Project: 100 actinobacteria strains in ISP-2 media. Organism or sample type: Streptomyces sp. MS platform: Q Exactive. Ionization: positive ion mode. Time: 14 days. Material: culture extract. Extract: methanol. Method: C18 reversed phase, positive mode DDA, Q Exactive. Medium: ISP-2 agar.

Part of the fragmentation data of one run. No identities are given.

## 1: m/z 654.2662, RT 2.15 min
{654.269, 100}
{537.225, 14}
{569.328, 8}
{636.258, 7}
{229.155, 5}
{483.244, 4}
{554.252, 3}
{591.236, 3}
{424.153, 2}
{554.166, 2}
{355.121, 2}
{606.259, 2}
{201.087, 2}
{619.230, 2}
{422.138, 2}
{637.251, 1}
{313.086, 1}
{340.134, 1}

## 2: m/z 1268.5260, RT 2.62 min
{177.076, 100}
{127.039, 14}
{159.066, 10}
{145.050, 9}
{129.055, 4}

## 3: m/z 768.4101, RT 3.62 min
{768.409, 100}
{750.398, 46}
{751.401, 12}
{550.282, 10}
{632.289, 8}
{650.299, 4}
{450.183, 4}
{733.374, 2}
{451.189, 2}
{454.153, 2}

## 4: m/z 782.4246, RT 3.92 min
{782.425, 100}
{764.414, 48}
{765.417, 13}
{564.298, 9}
{646.304, 8}
{664.315, 4}
{464.199, 3}
{747.388, 3}
{746.403, 2}
{565.301, 2}
{454.151, 2}

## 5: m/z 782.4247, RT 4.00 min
{782.425, 100}
{764.414, 40}
{765.414, 10}
{564.298, 9}
{664.315, 6}
{646.304, 6}
{464.198, 3}
{582.309, 3}
{746.405, 2}
{747.393, 2}
{454.152, 2}
{554.253, 2}
{465.204, 2}

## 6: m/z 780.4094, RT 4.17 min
{780.409, 100}
{580.293, 14}
{762.398, 11}
{662.299, 11}
{480.192, 6}
{763.387, 4}
{463.190, 4}
{680.310, 2}
{663.300, 2}
{581.296, 2}
{454.151, 2}
{554.251, 2}
{481.199, 2}
{634.304, 1}
{679.326, 1}
{764.385, 1}
{465.205, 1}
{563.265, 1}

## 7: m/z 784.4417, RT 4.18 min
{784.442, 100}
{766.430, 32}
{767.434, 9}
{566.314, 7}
{648.320, 6}
{666.331, 3}
{466.213, 2}
{749.409, 2}
{748.421, 2}

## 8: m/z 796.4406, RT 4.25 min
{796.441, 100}
{778.430, 57}
{779.432, 14}
{578.314, 10}
{660.319, 9}
{678.331, 5}
{760.419, 3}
{761.403, 3}
{478.214, 2}
{579.317, 2}

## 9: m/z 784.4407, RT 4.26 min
{784.441, 100}
{766.430, 11}
{566.313, 6}
{584.324, 5}
{767.427, 4}
{666.329, 4}
{648.319, 3}
{466.214, 2}
{454.151, 1}
{567.316, 1}
{554.253, 1}
{749.403, 1}
{684.341, 1}
{667.330, 1}
{467.220, 1}
{765.416, 1}
{183.114, 1}
{201.124, 1}

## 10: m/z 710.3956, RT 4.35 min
{710.396, 100}
{639.359, 11}
{692.386, 9}
{621.348, 6}
{666.365, 3}
{640.363, 2}
{622.336, 1}
{693.389, 1}
{511.312, 1}
{577.320, 1}
{623.334, 1}
{595.372, 1}
{648.351, 1}
{577.362, 1}
{466.291, 1}

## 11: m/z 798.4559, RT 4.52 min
{798.456, 100}
{780.446, 32}
{781.447, 10}
{580.329, 8}
{662.335, 5}
{480.230, 4}
{763.422, 3}
{762.433, 3}
{680.347, 3}
{581.333, 2}
{554.251, 2}
{454.153, 2}

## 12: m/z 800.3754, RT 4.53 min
{800.376, 100}
{781.449, 8}
{782.451, 4}
{663.339, 2}
{581.332, 1}
{481.233, 1}
{582.337, 1}
{681.351, 1}
{765.428, 1}
{743.227, 1}
{123.098, 1}
{166.911, 1}
{555.742, 1}
{599.344, 1}
{112.092, 1}
{600.275, 1}
{727.837, 1}
{428.151, 1}

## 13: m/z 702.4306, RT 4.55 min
{217.119, 100}
{337.213, 92}
{319.202, 87}
{187.144, 69}
{450.297, 39}
{215.140, 38}
{404.291, 36}
{330.203, 34}
{431.250, 26}
{201.123, 19}
{422.302, 18}
{333.218, 18}
{351.229, 17}
{173.129, 16}
{231.134, 14}
{219.134, 13}
{268.191, 13}
{316.187, 12}

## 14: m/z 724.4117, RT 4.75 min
{724.412, 100}
{653.374, 14}
{706.401, 3}
{680.379, 3}
{635.364, 2}
{654.377, 2}
{636.347, 2}
{525.365, 1}
{609.386, 1}
{525.327, 1}
{707.403, 1}
{201.124, 1}

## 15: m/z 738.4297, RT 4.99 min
{738.429, 100}
{667.390, 15}
{720.420, 4}
{694.395, 3}
{668.395, 2}
{620.291, 1}
{538.284, 1}
{649.381, 1}
{650.364, 1}
{623.401, 1}
{667.442, 1}
{539.343, 1}
{514.903, 1}
{123.081, 1}
{439.191, 1}
{520.525, 1}
{131.901, 1}

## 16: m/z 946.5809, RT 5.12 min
{882.583, 100}
{946.581, 73}
{641.403, 34}
{883.584, 26}
{408.195, 21}
{528.318, 18}
{592.318, 17}
{332.164, 16}
{769.496, 15}
{656.413, 15}
{833.494, 14}
{705.400, 14}
{720.410, 13}
{129.102, 13}
{479.234, 12}
{445.250, 10}
{918.582, 9}
{242.187, 9}

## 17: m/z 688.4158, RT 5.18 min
{323.197, 100}
{341.208, 69}
{217.119, 65}
{187.145, 53}
{240.160, 27}
{215.140, 27}
{330.203, 20}
{408.286, 17}
{324.201, 12}
{258.170, 11}
{297.182, 10}
{431.250, 8}
{342.211, 8}
{454.292, 8}
{167.081, 8}
{436.281, 6}
{231.134, 6}
{230.175, 5}

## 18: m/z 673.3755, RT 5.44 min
{300.171, 100}
{344.197, 33}
{330.185, 24}
{673.376, 15}
{326.187, 12}
{629.348, 11}
{301.175, 9}
{245.096, 6}
{199.090, 4}
{499.238, 4}

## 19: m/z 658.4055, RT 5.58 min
{293.186, 100}
{217.119, 85}
{311.197, 74}
{187.144, 72}
{378.276, 42}
{330.203, 31}
{215.140, 24}
{307.202, 16}
{294.190, 14}
{173.129, 13}
{231.134, 12}
{424.280, 10}
{123.081, 10}
{325.212, 10}
{228.159, 8}
{252.171, 7}
{169.134, 7}
{197.166, 7}

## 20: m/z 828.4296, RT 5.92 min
{301.238, 100}
{381.204, 49}
{155.011, 47}
{424.247, 30}
{442.257, 16}
{302.241, 11}
{382.209, 5}

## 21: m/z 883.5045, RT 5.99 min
{301.238, 100}
{381.204, 56}
{424.247, 55}
{155.011, 41}
{442.257, 39}
{302.242, 10}
{382.208, 7}
{425.251, 6}
{216.064, 5}

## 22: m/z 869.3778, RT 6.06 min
{285.243, 100}
{335.074, 33}
{261.038, 18}
{155.011, 14}
{173.021, 10}
{286.246, 7}
{509.252, 7}
{365.210, 5}

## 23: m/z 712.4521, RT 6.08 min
{231.134, 100}
{187.144, 25}
{344.219, 15}
{215.139, 15}
{445.267, 13}
{333.218, 8}
{351.229, 6}
{250.180, 6}
{232.138, 5}
{326.208, 5}
{418.307, 4}
{197.165, 4}

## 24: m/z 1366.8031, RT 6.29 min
{456.273, 100}
{438.262, 89}
{315.254, 60}
{395.220, 51}
{155.011, 15}
{457.276, 5}
{439.265, 4}

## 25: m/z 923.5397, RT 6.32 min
{315.254, 100}
{327.253, 89}
{155.011, 70}
{395.220, 63}
{407.220, 52}
{438.262, 49}
{456.273, 34}
{450.262, 32}
{468.273, 26}
{478.255, 23}
{435.213, 21}
{316.257, 10}
{216.064, 10}
{417.202, 9}
{396.223, 9}
{451.265, 8}
{439.266, 6}
{225.222, 5}

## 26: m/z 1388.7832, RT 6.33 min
{478.255, 100}
{435.213, 36}
{417.202, 14}
{479.259, 4}

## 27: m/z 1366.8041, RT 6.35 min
{456.273, 100}
{438.262, 90}
{315.254, 59}
{395.220, 56}
{155.011, 18}
{457.276, 6}
{439.265, 4}

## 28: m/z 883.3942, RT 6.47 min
{299.259, 100}
{335.074, 96}
{261.037, 48}
{173.021, 33}
{155.011, 13}
{300.262, 8}
{369.264, 7}
{379.226, 6}
{523.268, 6}
{387.275, 5}
{127.039, 5}
{109.029, 5}
{225.222, 5}
{336.078, 4}

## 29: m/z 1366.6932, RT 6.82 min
{329.269, 100}
{409.236, 57}
{155.011, 49}
{335.074, 45}
{452.278, 33}
{470.289, 23}
{261.038, 10}
{173.021, 9}
{330.273, 6}
{757.337, 5}
{216.064, 4}
{313.274, 4}

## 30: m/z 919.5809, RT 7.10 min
{313.274, 100}
{325.274, 36}
{314.277, 11}
{326.277, 6}
